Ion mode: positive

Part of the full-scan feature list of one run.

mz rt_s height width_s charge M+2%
313.243 974 5.5e1 4 - -
469.449 974 5.2e1 5 - -
747.580 974 4.8e1 8 1 -
112.090 974 3.3e1 10 - -
603.555 975 1.0e2 12 - -
499.408 975 7.9e1 4 - -
639.570 975 6.0e1 4 - -
467.356 975 5.4e1 4 - -
676.672 975 5.4e1 4 - -
699.593 975 5.2e1 6 - -
623.637 975 4.9e1 5 - -
666.700 975 3.7e1 4 - -
494.817 975 3.5e1 4 - -
182.195 975 3.0e1 6 - -
435.371 975 9.4e1 14 - -
449.380 975 9.2e1 10 - -
453.414 975 8.2e1 6 - -
625.531 975 6.4e1 9 - -
583.597 975 5.2e1 6 - -
790.616 975 4.8e1 5 - -
392.307 975 4.3e1 5 - -
379.305 976 1.2e2 14 - -
532.477 976 1.1e2 9 - -
499.402 976 9.4e1 13 - -
436.383 976 8.9e1 23 - -
539.535 976 8.3e1 6 - -
501.410 976 8.2e1 6 - -
449.389 976 7.8e1 5 - -
633.588 976 7.6e1 3 - -
640.598 976 7.3e1 4 - -
567.459 976 6.7e1 9 - -
470.470 976 5.1e1 6 - -
539.429 976 4.3e1 7 - -
338.349 976 4.0e1 5 - -
335.282 976 1.2e2 22 - -
391.295 976 1.0e2 13 - -
380.327 976 9.7e1 14 - -
474.395 976 6.3e1 3 - -
484.492 976 5.5e1 3 - -
619.444 976 4.4e1 7 - -
678.698 976 4.3e1 7 - -
527.543 976 3.6e1 12 - -
615.507 977 1.2e2 7 - -
662.655 977 8.9e1 14 - -
473.375 977 8.5e1 13 - -
425.381 977 8.2e1 11 - -
603.566 977 7.6e1 4 - -
462.401 977 7.4e1 23 - -
595.604 977 6.8e1 8 - -
641.546 977 6.5e1 5 - -
415.302 977 5.4e1 4 - -
788.595 977 3.5e1 3 - -
665.691 977 3.3e1 4 - -
500.521 977 3.3e1 7 - -
452.411 977 1.1e2 6 - -
599.511 977 9.8e1 13 - -
491.422 977 9.6e1 4 - -
394.349 977 8.3e1 18 - -
593.583 977 7.9e1 4 - -
540.442 977 7.8e1 16 - -
514.424 977 6.0e1 3 - -
500.413 977 5.8e1 7 - -
143.962 977 5.7e1 14 - -
483.460 977 5.7e1 4 - -
419.338 977 4.6e1 7 - -
384.357 977 3.9e1 4 - -
631.191 977 3.4e1 4 - -
499.513 977 3.1e1 7 - -
512.423 978 1.2e2 11 - -
533.484 978 9.5e1 10 - -
616.472 978 9.1e1 9 - -
642.212 978 7.7e1 4 - -
598.514 978 7.7e1 5 - -
643.221 978 5.2e1 3 - -
644.213 978 4.9e1 2 - -
103.958 978 4.9e1 58 - -
456.449 978 4.7e1 5 - -
715.584 978 4.4e1 4 - -
358.268 978 3.6e1 9 - -
487.387 978 9.5e1 4 - -
587.511 978 8.7e1 3 - -
501.414 978 7.4e1 3 - -
688.671 978 5.5e1 9 - -
513.525 978 3.7e1 11 - -
528.556 978 3.2e1 7 - -
616.583 979 9.1e1 17 - -
451.398 979 8.7e1 11 - -
446.355 979 7.3e1 2 - -
698.615 979 7.2e1 7 - -
291.253 979 5.5e1 2 - -
684.218 979 3.5e1 10 - -
574.532 979 1.1e2 7 - -
601.522 979 1.0e2 4 - -
504.449 979 9.0e1 15 - -
515.429 979 8.1e1 13 - -
610.621 979 7.9e1 4 - -
585.495 979 7.4e1 7 - -
402.297 979 5.5e1 21 - -
672.645 979 5.0e1 9 - -
352.310 979 4.3e1 4 - -
243.886 979 3.3e1 4 - -
521.477 980 1.2e2 12 - -
443.338 980 1.0e2 26 - -
555.454 980 7.4e1 9 - -
394.342 980 7.2e1 5 - -
1008.751 980 3.2e1 5 - -
366.323 980 1.1e2 30 - -
465.404 980 1.1e2 7 - -
579.565 980 1.0e2 9 - -
513.416 980 1.0e2 5 - -
273.170 980 9.4e1 32 - -
598.528 980 8.4e1 5 - -
439.395 980 8.1e1 9 - -
541.450 980 7.3e1 5 - -
313.238 980 6.1e1 34 - -
716.568 980 5.4e1 9 - -
687.576 980 4.9e1 4 - -
417.300 980 4.8e1 4 - -
719.432 980 4.0e1 3 - -
763.551 980 3.8e1 4 - -
760.585 980 3.8e1 4 - -
229.144 980 3.0e1 4 - -
618.590 981 1.1e2 4 - -
587.497 981 1.1e2 4 - -
632.602 981 9.5e1 11 - -
443.344 981 8.7e1 7 - -
622.635 981 8.1e1 5 - -
336.302 981 7.8e1 4 - -
476.417 981 7.6e1 18 - -
399.301 981 7.5e1 2 - -
964.728 981 7.0e1 7 - -
568.470 981 7.0e1 7 - -
569.477 981 6.7e1 11 - -
367.316 981 6.3e1 4 - -
457.358 981 5.6e1 6 - -
726.651 981 4.9e1 3 - -
707.493 981 4.8e1 4 - -
389.288 981 4.7e1 23 - -
381.334 981 4.6e1 3 - -
431.328 981 3.9e1 3 - -
436.388 981 1.0e2 21 - -
603.547 981 1.0e2 8 - -
479.428 981 9.9e1 15 - -
519.463 981 9.7e1 17 - -
447.359 981 9.5e1 4 - -
505.443 981 8.7e1 5 - -
411.362 981 8.7e1 15 - -
650.661 981 7.6e1 10 - -
382.343 981 5.7e1 11 - -
349.294 981 5.0e1 13 - -
484.498 981 4.8e1 7 - -
491.416 982 1.1e2 3 - -
487.382 982 1.0e2 9 - -
636.627 982 9.5e1 5 - -
648.632 982 9.1e1 10 - -
565.457 982 5.8e1 6 - -
398.368 982 5.5e1 10 - -
717.564 982 3.8e1 6 - -
665.460 982 3.6e1 9 - -
565.559 982 9.5e1 4 - -
567.566 982 9.0e1 9 - -
969.682 982 7.1e1 8 1 -
672.541 982 6.2e1 5 - -
682.621 982 4.5e1 4 - -
365.287 982 4.3e1 9 - -
532.483 983 9.9e1 10 - -
422.374 983 9.7e1 24 - -
646.626 983 8.9e1 8 - -
459.351 983 8.9e1 5 - -
630.587 983 8.8e1 3 - -
545.481 983 8.6e1 3 - -
478.433 983 8.0e1 7 - -
597.515 983 7.3e1 6 - -
715.592 983 5.9e1 4 - -
291.252 983 5.6e1 10 - -
965.727 983 3.9e1 5 - -
223.994 983 3.5e1 4 - -
758.615 983 3.1e1 4 - -
512.416 983 1.2e2 6 - -
925.661 983 1.1e2 7 - -
622.625 983 1.1e2 7 - -
612.533 983 9.9e1 12 - -
557.458 983 9.0e1 3 - -
450.405 983 8.7e1 17 - -
530.458 983 7.9e1 7 - -
926.652 983 7.2e1 7 - -
460.380 983 6.6e1 17 - -
934.710 983 6.4e1 4 - -
448.396 983 6.2e1 5 - -
516.445 983 6.1e1 5 - -
402.293 983 5.2e1 4 - -
666.563 983 3.4e1 2 - -
702.552 984 1.1e2 15 1 -
493.439 984 9.1e1 6 - -
581.586 984 7.2e1 8 - -
368.314 984 7.2e1 21 - -
394.348 984 7.2e1 11 - -
553.436 984 7.1e1 7 - -
627.556 984 6.8e1 5 - -
610.632 984 6.8e1 8 - -
511.494 984 6.5e1 6 - -
514.432 984 6.5e1 5 - -
502.420 984 6.5e1 15 - -
690.679 984 5.5e1 4 - -
500.422 984 5.3e1 5 - -
941.638 984 5.2e1 5 - -
395.346 984 5.1e1 9 - -
355.300 984 5.1e1 10 - -
934.726 984 5.1e1 9 - -
458.369 984 4.2e1 10 - -
472.376 984 4.1e1 7 - -
692.704 984 3.9e1 4 - -
498.408 984 1.2e2 2 - -
477.414 984 9.8e1 33 - -
599.501 984 9.7e1 8 - -
412.390 984 5.4e1 10 - -
711.597 984 5.0e1 6 - -
663.468 984 4.9e1 4 - -
406.351 984 4.0e1 4 - -
891.679 984 3.4e1 5 - -
480.443 985 1.1e2 13 - -
527.440 985 1.1e2 15 - -
507.461 985 9.4e1 20 - -
475.402 985 8.5e1 17 - -
515.433 985 7.1e1 3 - -
367.310 985 7.1e1 29 - -
354.294 985 6.6e1 13 - -
595.591 985 6.1e1 5 - -
547.489 985 9.3e1 7 - -
461.374 985 8.2e1 4 - -
504.450 985 8.1e1 8 - -
687.588 985 7.8e1 7 - -
558.505 985 7.6e1 5 - -
146.985 985 6.6e1 4 - -
897.609 985 5.5e1 7 - -
470.477 985 3.8e1 3 - -
678.267 985 3.5e1 9 - -
559.492 986 8.0e1 3 - -
146.983 986 8.0e1 57 - -
671.558 986 6.2e1 6 - -
890.700 986 6.2e1 3 - -
657.553 986 6.1e1 5 - -
498.509 986 6.0e1 6 - -
747.565 986 5.3e1 3 - -
705.522 986 3.9e1 3 - -
437.382 986 1.1e2 19 - -
565.543 986 1.0e2 8 - -
545.472 986 1.0e2 9 - -
463.399 986 9.1e1 46 - -
459.360 986 8.9e1 5 - -
585.505 986 8.6e1 8 - -
838.611 986 7.2e1 6 - -
698.603 986 6.8e1 5 - -
434.368 986 6.3e1 5 - -
676.669 986 6.3e1 6 - -
617.588 986 5.7e1 7 - -
554.449 986 5.6e1 4 - -
635.440 986 3.8e1 5 - -
142.102 986 3.3e1 4 - -
557.467 987 8.9e1 10 - -
596.610 987 8.4e1 15 - -
415.307 987 7.8e1 10 - -
367.315 987 6.8e1 5 - -
429.317 987 5.9e1 5 - -
474.400 987 5.0e1 5 - -
652.679 987 4.9e1 4 - -
444.347 987 4.2e1 6 - -
215.128 987 3.3e1 10 - -
100.509 987 3.0e1 5 - -
632.612 987 1.1e2 15 - -
455.389 987 1.1e2 4 - -
591.551 987 1.0e2 6 - -
549.514 987 9.6e1 12 - -
563.527 987 9.1e1 4 - -
846.658 987 7.3e1 5 - -
853.580 987 5.7e1 5 1 -
688.543 987 5.5e1 4 - -
784.638 987 3.5e1 4 - -
615.519 988 1.2e2 10 - -
659.536 988 9.2e1 3 - -
380.327 988 9.0e1 28 - -
449.387 988 8.8e1 10 - -
539.533 988 8.1e1 10 - -
509.485 988 8.1e1 4 - -
712.617 988 5.5e1 5 - -
420.363 988 5.5e1 6 - -
516.450 988 5.3e1 4 - -
365.292 988 3.8e1 6 - -
537.494 988 1.2e2 4 - -
503.422 988 1.0e2 5 - -
488.406 988 7.8e1 5 - -
434.378 988 6.5e1 11 - -
371.283 988 6.1e1 6 - -
514.433 988 5.4e1 8 - -
381.327 988 4.8e1 3 - -
803.628 988 4.8e1 9 - -
369.317 988 3.8e1 7 - -
229.142 988 3.6e1 10 - -
358.270 988 3.0e1 8 - -
546.497 989 1.0e2 9 - -
491.422 989 9.4e1 6 - -
626.548 989 9.0e1 12 - -
703.566 989 9.0e1 7 - -
408.364 989 8.9e1 38 - -
636.642 989 8.6e1 5 - -
630.596 989 8.4e1 19 - -
492.446 989 8.4e1 8 - -
439.388 989 8.2e1 6 - -
504.440 989 7.8e1 10 - -
481.438 989 7.4e1 4 - -
377.310 989 5.7e1 6 - -
486.400 989 5.5e1 11 - -
634.627 989 1.0e2 16 - -
450.403 989 9.1e1 7 - -
509.476 989 9.0e1 8 - -
648.644 989 7.7e1 4 - -
802.629 989 7.6e1 9 1 -
394.345 989 7.2e1 13 - -
699.598 989 6.3e1 10 - -
809.558 989 6.1e1 7 - -
412.387 989 5.2e1 10 - -
595.499 989 4.5e1 5 - -
195.123 989 3.9e1 3 - -
378.309 989 3.1e1 6 - -
589.519 990 1.0e2 11 - -
746.574 990 1.0e2 20 - -
622.618 990 9.9e1 5 - -
461.381 990 9.3e1 14 - -
530.444 990 8.2e1 7 - -
541.446 990 7.2e1 3 - -
515.431 990 7.0e1 3 - -
638.571 990 5.9e1 4 - -
407.338 990 5.7e1 8 - -
355.297 990 5.4e1 6 - -
511.403 990 5.0e1 4 - -
539.441 990 4.5e1 4 - -
688.684 990 4.1e1 3 - -
541.554 990 3.2e1 6 - -
568.576 990 1.1e2 7 1 -
477.413 990 9.2e1 13 - -
479.425 990 8.8e1 7 - -
599.511 990 8.5e1 3 - -
758.612 990 7.8e1 6 - -
765.530 990 6.2e1 4 - -
460.374 990 5.9e1 4 - -
728.604 990 5.7e1 6 - -
628.500 990 5.6e1 3 - -
676.662 990 5.5e1 5 - -
610.191 990 4.7e1 6 - -
557.467 991 1.0e2 2 - -
523.500 991 9.5e1 22 - -
464.416 991 9.4e1 15 - -
648.636 991 8.9e1 5 - -
478.427 991 8.8e1 10 - -
575.526 991 8.3e1 4 - -
586.452 991 7.9e1 7 - -
489.341 991 7.3e1 7 - -
758.599 991 7.3e1 7 - -
660.649 991 6.0e1 4 - -
445.331 991 1.2e2 4 - -
601.510 991 1.0e2 5 - -
559.476 991 9.9e1 4 - -
616.580 991 9.8e1 10 - -
555.455 991 8.3e1 9 - -
765.520 991 6.2e1 4 - -
635.643 991 4.5e1 8 - -
772.623 991 3.9e1 5 - -
491.430 992 8.4e1 16 - -
415.305 992 7.3e1 9 - -
876.667 992 5.8e1 4 - -
406.351 992 5.1e1 4 - -
652.668 992 4.6e1 4 - -
322.298 992 3.6e1 6 - -
284.300 992 3.6e1 4 - -
370.343 992 3.5e1 6 - -
441.371 992 1.1e2 4 - -
655.562 992 8.0e1 6 - -
498.503 992 6.1e1 15 - -
446.362 992 6.0e1 5 - -
457.352 992 4.5e1 4 - -
523.402 992 3.7e1 6 - -
611.192 992 3.3e1 3 - -
613.506 993 9.1e1 4 - -
465.410 993 9.0e1 11 - -
561.502 993 9.0e1 5 - -
466.427 993 8.6e1 3 - -
640.559 993 7.4e1 6 - -
540.450 993 7.4e1 8 - -
453.415 993 6.7e1 13 - -
607.517 993 6.2e1 4 - -
291.256 993 5.7e1 4 - -
837.617 993 4.6e1 5 - -
102.093 993 4.3e1 8 - -
726.621 993 4.3e1 4 - -
472.388 993 4.2e1 6 - -
527.549 993 3.0e1 6 - -
574.531 993 1.1e2 15 - -
452.405 993 9.4e1 5 - -
533.478 993 9.2e1 10 - -
436.390 993 8.9e1 5 - -
